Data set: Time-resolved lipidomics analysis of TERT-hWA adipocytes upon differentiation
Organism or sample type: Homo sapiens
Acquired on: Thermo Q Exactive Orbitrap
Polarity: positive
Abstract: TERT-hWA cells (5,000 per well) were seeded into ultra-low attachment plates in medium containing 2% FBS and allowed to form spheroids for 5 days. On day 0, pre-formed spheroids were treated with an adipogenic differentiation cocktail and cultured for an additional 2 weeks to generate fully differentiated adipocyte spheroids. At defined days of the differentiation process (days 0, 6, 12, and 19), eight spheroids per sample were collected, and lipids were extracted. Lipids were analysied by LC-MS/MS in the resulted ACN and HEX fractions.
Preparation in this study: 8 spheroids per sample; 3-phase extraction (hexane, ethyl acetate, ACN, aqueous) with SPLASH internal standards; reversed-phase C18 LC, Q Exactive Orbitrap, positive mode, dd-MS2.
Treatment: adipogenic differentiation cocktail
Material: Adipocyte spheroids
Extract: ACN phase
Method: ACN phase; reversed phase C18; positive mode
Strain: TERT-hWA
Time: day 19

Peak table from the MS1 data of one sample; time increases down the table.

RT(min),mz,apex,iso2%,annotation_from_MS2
0.77,352.8977,1.5e7,-,
0.77,342.8689,1.4e7,-,
0.77,410.8565,1.1e7,-,
0.77,400.8276,9.9e6,-,
0.77,420.8853,9.8e6,-,
0.77,402.8246,9.6e6,-,
0.77,284.9103,8.9e6,-,
0.77,344.8658,8.8e6,-,
0.77,392.7958,8.6e6,-,
0.77,332.8400,8.5e6,-,
0.77,274.8815,8.4e6,-,
0.77,334.8370,8.3e6,-,
0.77,362.9265,7.6e6,-,
0.77,294.9391,7.5e6,-,
0.77,261.1311,7.4e6,-,
0.77,412.8534,7.4e6,-,
0.77,478.8441,6.5e6,-,
0.77,390.7987,6.4e6,-,
0.77,460.7833,6.4e6,-,
0.77,276.8785,5.9e6,-,
0.77,468.8153,5.9e6,-,
0.77,470.8123,5.7e6,-,
0.77,488.8729,5.2e6,-,
0.77,430.9142,5.0e6,-,
0.77,354.8945,4.6e6,-,
0.77,305.1572,4.2e6,-,
0.77,536.8028,3.8e6,-,
0.77,480.8410,3.7e6,-,
0.77,538.7998,3.7e6,-,
0.77,546.8316,3.7e6,-,
0.77,526.7740,3.4e6,-,
0.77,286.9073,3.3e6,-,
0.77,596.7583,3.0e6,-,
0.77,404.8216,3.0e6,-,
0.77,422.8821,2.9e6,-,
0.77,349.1835,2.3e6,-,
0.77,556.8603,2.3e6,-,
0.77,498.9017,1.9e6,-,
0.77,490.8696,1.7e6,-,
0.77,393.2097,1.4e6,-,
0.77,437.2361,1.1e6,-,
0.77,525.2886,6.2e5,-,
0.77,569.3152,4.7e5,-,
0.77,297.1018,4.6e5,-,
0.77,457.2775,4.2e5,-,
0.77,262.2015,3.0e5,-,
0.77,267.1450,2.8e5,-,
0.77,613.3414,2.7e5,-,
0.77,608.3862,2.7e5,-,
0.77,564.3595,2.7e5,-,
0.77,652.4118,2.3e5,-,
0.82,363.1992,2.0e6,-,
0.82,319.1731,1.5e6,-,
0.82,275.1468,1.5e6,-,
0.82,300.2019,1.1e6,-,
0.82,344.2282,1.1e6,-,
0.82,481.2626,7.4e5,-,
0.82,388.2545,6.8e5,-,
0.82,432.2809,6.7e5,-,
0.82,476.3072,5.5e5,-,
0.82,256.1757,4.6e5,-,
0.82,259.1155,4.2e5,-,
0.82,520.3336,4.1e5,-,
0.82,283.1753,3.7e5,-,
0.82,310.9130,3.6e5,-,
0.82,378.9005,3.4e5,-,
0.82,258.1105,3.3e5,-,
0.86,367.1327,4.8e6,-,
0.86,261.0752,4.7e6,-,
0.86,273.1676,2.8e6,-,
0.86,267.1570,1.8e6,-,
0.86,284.2072,1.5e6,-,C12H30NO6+
0.86,309.1270,1.2e6,-,
0.86,389.1147,1.1e6,-,
0.86,257.2227,1.0e6,-,
0.86,416.2862,8.2e5,-,C18H42NO9+
0.86,451.2521,7.7e5,-,
0.86,331.2095,7.2e5,-,
0.86,301.1412,6.1e5,65,
0.86,283.1520,5.2e5,-,
0.86,257.1362,4.5e5,-,
0.86,335.1256,3.7e5,-,
0.86,286.1269,3.7e5,-,
0.86,259.1520,3.3e5,-,
0.86,386.2755,3.2e5,-,
0.86,372.2597,3.1e5,-,
0.86,346.1840,3.0e5,-,
0.86,328.2334,2.9e5,-,
0.86,265.1415,2.7e5,-,
0.86,309.1675,2.7e5,-,
0.86,548.3650,2.5e5,-,
0.86,342.2492,2.5e5,-,
0.86,351.0997,2.4e5,-,
0.86,298.2229,2.4e5,-,
0.86,460.3124,2.1e5,-,
0.86,383.2045,2.1e5,-,
0.86,342.2125,2.0e5,-,
0.91,268.1771,1.2e6,-,
0.91,299.1106,1.1e6,-,
0.91,251.1857,9.1e5,-,C12H27O5+
